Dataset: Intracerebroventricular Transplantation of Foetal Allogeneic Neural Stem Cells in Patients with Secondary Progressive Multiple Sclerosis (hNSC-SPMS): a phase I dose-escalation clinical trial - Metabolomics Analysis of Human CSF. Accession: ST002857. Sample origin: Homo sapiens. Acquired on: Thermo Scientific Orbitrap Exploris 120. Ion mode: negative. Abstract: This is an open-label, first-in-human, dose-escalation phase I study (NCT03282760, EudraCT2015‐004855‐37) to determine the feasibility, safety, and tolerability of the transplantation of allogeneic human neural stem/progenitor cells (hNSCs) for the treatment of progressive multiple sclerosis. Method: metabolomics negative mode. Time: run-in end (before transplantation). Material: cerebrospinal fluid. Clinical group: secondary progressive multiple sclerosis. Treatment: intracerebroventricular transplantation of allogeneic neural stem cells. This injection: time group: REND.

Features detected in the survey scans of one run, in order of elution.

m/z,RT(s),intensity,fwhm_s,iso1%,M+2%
525.076,195,7.1e5,2,23,-
657.138,195,4.4e5,4,60,35
876.506,195,8.6e4,12,-,-
161.022,195,7.4e4,3,-,-
134.035,195,6.6e4,4,-,-
194.906,195,6.3e4,9,-,-
377.004,195,6.5e5,2,20,19
567.088,195,3.1e5,2,52,37
539.093,195,1.8e5,2,-,-
820.563,195,1.3e5,4,-,-
725.125,195,1.3e5,1,53,-
653.460,195,1.2e5,2,-,-
701.164,195,1.0e5,2,-,-
727.074,195,1.0e5,2,-,-
702.165,195,1.0e5,2,-,-
679.547,195,9.8e4,2,-,-
127.897,195,6.7e4,14,-,-
729.069,195,1.2e6,2,-,-
731.067,195,1.1e6,2,54,37
789.035,195,6.6e5,2,77,41
731.121,195,2.8e5,2,54,-
718.106,195,2.2e5,2,-,-
452.040,195,2.1e5,2,-,-
670.121,195,2.1e5,1,-,-
217.854,195,1.6e5,23,-,-
540.093,195,1.2e5,1,-,-
705.097,195,1.2e5,2,-,-
80.002,195,1.1e5,5,-,-
597.081,195,6.6e4,1,-,-
147.019,195,6.5e4,3,-,-
717.105,196,2.9e5,2,-,-
118.016,196,1.3e5,6,-,-
583.138,196,6.6e4,2,-,-
300.026,196,9.8e4,1,-,-
158.912,196,8.3e4,4,-,-
505.050,196,6.9e4,1,-,-
367.262,196,6.3e5,2,-,-
248.582,196,9.9e4,2,-,-
253.217,196,7.5e4,2,-,-
392.310,197,7.3e4,1,-,-
857.093,197,6.8e5,1,69,79
823.116,197,1.5e5,3,35,-
744.194,197,1.3e5,1,-,-
884.112,197,9.2e4,1,-,-
110.976,197,6.5e4,2,-,-
821.116,197,2.0e5,5,-,-
822.117,197,1.7e5,2,-,-
366.250,197,6.9e4,1,-,-
92.022,198,9.6e5,1,-,-
801.108,198,5.4e5,3,-,-
641.126,198,1.8e5,4,-,-
66.010,198,1.6e5,2,-,-
750.164,198,5.4e5,4,-,-
660.156,198,2.4e5,2,-,-
806.104,198,1.8e5,5,-,-
100.934,198,1.4e5,4,-,-
93.001,198,4.2e5,2,-,-
160.937,198,2.7e5,10,-,-
243.053,198,1.8e5,2,-,-
211.046,198,9.8e4,2,-,-
92.022,198,1.3e6,2,-,-
74.991,198,1.2e6,2,-,-
654.144,198,1.1e6,4,-,-
275.054,198,6.3e5,2,-,-
956.151,198,5.6e5,3,-,-
299.099,198,4.7e5,2,-,-
99.926,198,4.2e5,8,-,-
151.006,198,3.7e5,3,-,-
135.895,198,3.2e5,2,-,-
365.164,198,3.2e5,1,-,-
935.127,198,2.5e5,2,-,-
635.073,198,2.3e5,4,-,-
112.988,198,2.0e5,3,-,-
317.055,198,2.0e5,2,-,-
419.151,198,1.9e5,3,-,-
226.062,198,1.6e5,1,-,-
173.025,198,1.5e5,1,-,-
115.004,198,1.2e5,2,-,-
119.947,198,1.1e5,4,-,-
387.097,199,1.2e6,2,31,23
126.965,199,6.9e5,10,-,-
639.128,199,6.2e5,3,50,-
669.175,199,5.7e5,2,63,-
150.009,199,5.3e5,2,-,-
641.107,199,3.8e5,2,62,-
579.070,199,3.1e5,2,51,-
277.051,199,2.9e5,2,-,-
316.057,199,2.6e5,2,-,-
125.900,199,1.6e5,4,-,-
803.106,199,9.6e5,4,70,46
633.075,199,8.9e5,4,-,-
669.121,199,5.6e5,3,-,-
447.064,199,4.1e5,4,35,-
132.900,199,2.5e5,4,-,-
161.914,199,2.2e5,3,-,-
285.083,199,1.4e5,5,-,-
957.152,199,5.4e5,3,62,-
795.147,199,5.3e5,3,67,93
934.128,199,5.2e5,2,-,-
671.118,199,3.8e5,2,-,-
136.863,199,3.4e5,5,-,-
802.109,199,3.0e5,4,-,-
667.141,199,2.7e5,2,-,-
737.142,199,2.6e5,2,-,-
735.144,199,2.1e5,3,-,-
112.955,199,1.1e5,4,-,-
527.088,199,2.2e5,1,-,-
449.078,200,1.0e6,2,20,-
301.006,200,5.7e5,2,-,-
523.062,200,3.0e5,2,-,-
751.164,200,1.6e5,4,-,-
463.096,200,3.6e5,2,-,-
433.066,200,3.3e5,2,-,-
519.104,200,3.3e5,2,-,-
491.090,200,3.3e5,2,-,-
670.121,200,3.0e5,4,-,-
368.265,200,2.1e5,1,-,-
168.989,200,7.5e4,6,-,-
375.294,200,1.1e6,2,-,-
216.854,200,6.5e5,26,-,-
367.262,200,4.2e5,2,-,-
634.076,200,3.9e5,2,-,-
658.097,200,2.8e5,4,-,-
147.959,200,1.5e5,1,-,-
880.086,200,1.5e5,1,-,-
277.184,200,8.1e4,4,-,-
631.078,201,1.2e6,4,58,-
391.306,201,2.2e5,2,-,-
879.086,201,1.3e5,1,-,-
146.035,201,1.0e5,5,-,-
423.074,201,7.6e4,2,-,-
595.102,201,7.7e5,2,38,36
221.121,201,3.0e5,2,-,-
367.243,201,1.4e5,1,-,-
137.892,201,1.3e5,2,-,-
536.381,201,1.3e5,1,-,-
587.339,201,4.8e5,1,44,-
824.145,201,3.6e5,2,68,68
269.249,201,3.5e5,1,-,-
677.549,201,3.1e5,1,52,-
627.557,201,2.5e5,2,-,-
569.329,201,1.5e5,2,-,-
167.837,201,1.3e5,6,-,-
794.547,201,1.3e5,1,-,-
768.532,201,9.2e4,5,-,-
850.490,201,7.9e4,1,-,-
163.040,201,9.1e4,4,-,-
618.485,201,7.5e4,3,-,-
614.545,202,1.8e5,3,-,-
639.557,202,8.8e4,2,-,-
78.919,202,4.7e5,22,-,-
420.331,202,4.3e5,2,13,-
180.034,202,1.2e5,13,-,-
420.296,202,9.9e4,1,-,-
473.385,202,3.7e5,3,-,-
365.164,202,1.8e5,3,-,-
617.482,202,1.3e5,3,-,-
256.236,202,1.2e5,5,-,-
611.526,202,8.9e4,2,-,-
785.669,202,7.9e4,4,-,-
561.365,202,7.5e4,2,-,-
400.307,202,1.3e6,2,27,-
641.573,202,2.1e5,3,-,-
873.649,202,1.5e5,2,66,-
831.693,202,1.1e5,2,-,-
599.526,202,6.6e4,1,-,-
534.409,203,5.2e5,5,-,-
613.541,203,3.9e5,3,-,-
533.352,203,3.5e5,2,32,-
455.232,203,2.7e5,2,-,-
683.583,203,2.6e5,2,41,-
477.289,203,2.1e5,3,-,-
701.594,203,1.7e5,3,-,-
281.249,203,1.1e5,4,-,-
902.522,203,9.0e4,5,-,-
535.403,203,8.8e4,3,-,-
593.373,203,2.5e5,2,46,-
443.242,203,2.2e5,4,-,-
642.576,203,1.8e5,2,-,-
589.336,203,1.4e5,4,-,-
299.026,203,1.3e5,3,-,-
149.061,203,9.1e4,5,-,-
611.329,203,7.0e4,3,-,-
821.117,203,7.6e5,2,66,50
822.166,203,3.5e5,1,64,51
467.287,203,3.2e5,2,-,-
371.066,203,2.6e5,2,36,-
136.863,203,1.8e5,1,-,-
731.067,203,1.6e5,3,-,-
655.421,203,1.5e5,1,-,-
520.394,203,1.5e5,2,-,-
877.106,203,1.2e5,1,-,-
820.562,203,1.2e5,1,45,-
653.459,203,1.2e5,4,-,-
884.112,203,1.2e5,1,-,-
679.547,203,1.2e5,3,-,-
340.203,203,9.5e4,1,-,-
611.384,203,9.1e4,4,-,-
241.039,203,8.8e4,2,-,-
879.105,203,8.1e4,1,-,-
441.263,203,8.0e4,2,-,-
309.174,203,7.0e4,5,-,-
445.239,203,6.6e4,2,-,-
795.147,204,1.4e6,2,68,83
857.093,204,5.8e5,2,68,88
137.892,204,1.3e5,2,-,-
419.151,204,1.2e5,2,-,-
93.021,204,1.2e5,3,-,-
429.213,204,9.5e4,4,-,-
886.110,204,9.4e4,1,-,-
136.892,204,8.8e5,2,-,-
135.895,204,3.2e5,3,-,-
277.051,204,1.3e5,3,-,-
595.102,204,1.6e5,2,-,-
215.033,204,6.5e4,2,-,-
365.246,205,4.0e5,20,25,-
596.157,205,7.2e4,1,-,-
746.192,205,8.2e5,4,-,-
581.104,205,5.1e5,5,41,28
366.222,205,1.2e5,2,-,-
729.178,206,6.8e5,5,65,44
747.191,206,3.3e5,4,28,-
269.249,206,2.8e5,2,19,-
611.133,206,1.8e5,4,55,-
654.090,206,8.2e4,2,-,-
655.085,206,7.7e4,6,-,-
66.010,206,1.5e5,2,-,-
733.174,206,8.8e4,4,-,-
524.080,206,7.2e4,2,-,-
900.182,206,2.1e5,7,39,-
725.142,206,9.7e4,4,-,-
815.179,207,3.7e5,6,-,-
786.109,207,1.7e5,3,40,-
653.089,207,1.4e5,3,-,-
613.131,207,6.8e4,5,-,-
951.125,207,6.1e5,6,84,69
816.179,207,3.1e5,6,82,-
611.097,207,1.4e5,2,43,-
93.021,207,1.1e5,4,-,-
737.123,207,8.9e4,4,-,-
654.074,207,6.4e4,6,-,-
861.074,207,4.2e5,3,79,62
738.123,207,7.3e4,4,-,-
837.130,207,6.5e4,3,-,-
565.109,208,1.4e5,2,-,-
835.132,208,7.7e4,3,-,-
126.965,208,6.7e5,5,-,-
519.104,208,6.3e5,2,30,24
80.917,208,5.5e5,21,-,-
899.183,208,4.5e5,7,-,-
579.125,208,3.9e5,2,41,31
821.116,208,2.2e5,2,73,44
555.080,208,2.0e5,1,33,54
447.064,208,1.6e5,2,33,-
873.108,208,1.6e5,3,58,-
535.153,208,9.2e4,2,-,-
160.911,208,8.7e4,4,-,-
511.108,208,8.4e4,1,-,-
803.106,208,5.4e5,3,-,-
804.106,208,4.4e5,3,76,39
857.093,208,3.1e5,2,58,68
403.092,208,1.5e5,1,-,-
475.132,208,1.3e5,1,-,-
731.067,208,9.6e4,3,75,54
119.947,208,7.7e4,4,-,-
929.133,208,7.9e5,8,76,95
805.176,208,1.1e5,1,-,-
160.038,208,9.7e4,13,-,-
956.122,208,6.6e4,7,-,-
160.937,209,1.7e5,3,-,-
877.106,209,9.0e4,2,-,-
158.912,209,8.2e4,9,-,-
110.976,209,7.1e4,5,-,-
795.147,209,6.5e5,2,67,88
248.582,209,1.4e5,1,-,-
822.166,209,1.4e5,2,58,62
878.106,209,8.1e4,1,89,-
820.189,209,7.1e4,5,51,-
293.179,210,9.4e4,7,-,-
295.264,210,8.9e4,2,-,-
279.164,210,6.5e4,11,-,-
291.200,210,6.5e4,4,-,-
99.926,210,2.8e5,8,-,-
367.243,210,1.6e5,16,-,-
481.098,210,1.2e5,2,-,-
300.026,210,7.3e4,4,-,-
371.066,211,2.7e5,4,28,29
312.172,211,1.5e5,8,-,-
92.928,211,1.2e5,8,-,-
497.093,211,9.7e5,20,-,-
511.359,211,5.1e5,8,33,-
299.026,211,3.4e5,3,-,-
667.141,211,3.1e5,5,58,43
793.168,211,2.6e5,5,77,71
443.242,211,1.1e5,8,-,-
505.052,211,8.3e4,5,-,-
445.239,211,8.0e4,4,-,-
781.094,211,7.3e4,4,-,-
509.119,211,6.8e4,5,-,-
418.344,211,6.7e4,8,-,-
93.021,211,1.0e5,2,-,-
536.381,211,8.9e4,8,-,-
160.937,211,1.7e5,3,-,-
266.151,212,6.5e4,4,-,-
99.926,212,2.4e5,1,-,-
956.152,212,1.6e5,7,93,78
447.064,212,1.4e5,3,-,-
126.905,212,5.7e5,13,-,-
761.150,212,4.0e5,2,74,56
510.365,212,3.9e5,12,-,-
824.145,212,3.7e5,1,56,51
68.996,212,3.3e5,16,-,-
373.045,212,2.6e5,3,29,25
160.937,212,1.9e5,4,-,-
880.086,212,1.6e5,2,78,49
94.981,212,1.4e5,11,-,-
326.188,212,1.2e5,16,-,-
225.008,212,7.2e4,4,-,-
783.091,212,7.0e4,4,-,-
130.957,212,6.6e4,12,-,-
879.085,213,1.6e5,2,-,-
283.031,213,1.2e5,2,-,-
118.016,213,1.1e5,11,-,-
174.887,213,9.2e4,11,-,-
179.035,213,6.5e4,5,-,-
755.240,213,9.1e4,4,62,55
118.970,213,6.9e4,12,-,-
498.093,214,3.7e5,21,-,-
803.160,214,3.1e5,3,73,58
341.174,214,7.2e5,10,14,38
806.159,214,9.5e4,4,29,-
818.159,214,7.0e4,2,-,-
499.090,215,5.7e5,21,-,-
731.066,215,7.9e4,2,45,-
393.296,215,7.8e4,11,-,-
759.170,215,7.0e4,4,-,-
169.834,215,9.8e4,7,-,-
509.362,215,1.2e6,18,-,-
857.092,215,6.9e5,2,71,71
795.147,215,3.0e5,3,66,94
136.863,215,2.5e5,11,-,-
821.116,215,1.9e5,2,77,56
161.914,215,1.5e5,11,-,-
884.112,215,9.9e4,1,67,56
579.070,215,8.8e4,3,56,-
389.076,215,6.5e4,3,-,-
669.121,215,2.4e5,3,-,-
817.157,215,9.4e4,4,-,-
941.049,215,8.9e4,2,-,-
126.905,216,5.0e5,1,-,-
735.144,216,4.2e5,2,57,79
371.066,216,2.8e5,2,25,15
156.945,216,3.6e5,17,-,-
968.224,216,1.6e5,6,72,-
739.139,216,1.2e5,2,-,-
134.866,216,3.4e5,16,-,-
158.871,216,1.8e5,7,-,-
167.837,216,1.2e5,8,-,-
160.868,216,8.7e4,5,-,-
94.925,216,7.8e4,5,-,-
855.113,216,6.7e4,5,74,-
136.863,216,2.6e5,4,-,-
103.004,216,8.7e4,9,-,-
126.905,217,4.6e5,9,-,-
677.550,217,8.1e4,9,-,-
138.860,217,7.1e4,5,-,-
218.852,217,7.0e4,4,-,-
449.340,217,1.7e5,3,39,-
871.109,217,9.9e4,4,73,-
134.865,217,5.5e5,18,-,-
132.868,218,1.2e6,12,-,-
123.902,218,9.6e5,11,-,-
125.900,218,3.9e5,7,-,-
501.087,218,9.5e4,14,-,-
153.869,218,7.9e4,3,-,-
748.148,218,1.0e6,2,59,37
803.087,218,6.2e5,2,74,60
523.062,218,1.4e5,2,51,-
218.852,218,1.3e5,1,-,-
84.951,218,6.6e4,1,-,-
685.152,218,1.0e6,2,52,35
505.051,218,4.7e5,2,36,24
667.141,218,4.2e5,2,60,47
125.899,218,3.0e5,6,-,-
500.090,218,2.2e5,12,-,-
295.264,218,1.8e5,2,-,-
127.897,218,1.7e5,10,-,-
809.134,218,9.8e4,2,-,-
425.071,218,8.8e4,2,-,-
468.289,218,8.3e4,3,-,-
71.014,218,8.0e4,2,-,-
103.040,218,7.3e4,9,-,-
115.040,218,7.2e4,2,-,-
473.385,218,5.4e5,4,34,-
970.224,218,9.6e4,6,-,-
179.056,218,8.9e4,2,-,-
142.020,218,8.8e4,2,-,-
655.123,218,8.0e4,2,-,-
128.035,218,7.6e4,2,-,-
100.926,218,6.6e4,3,-,-
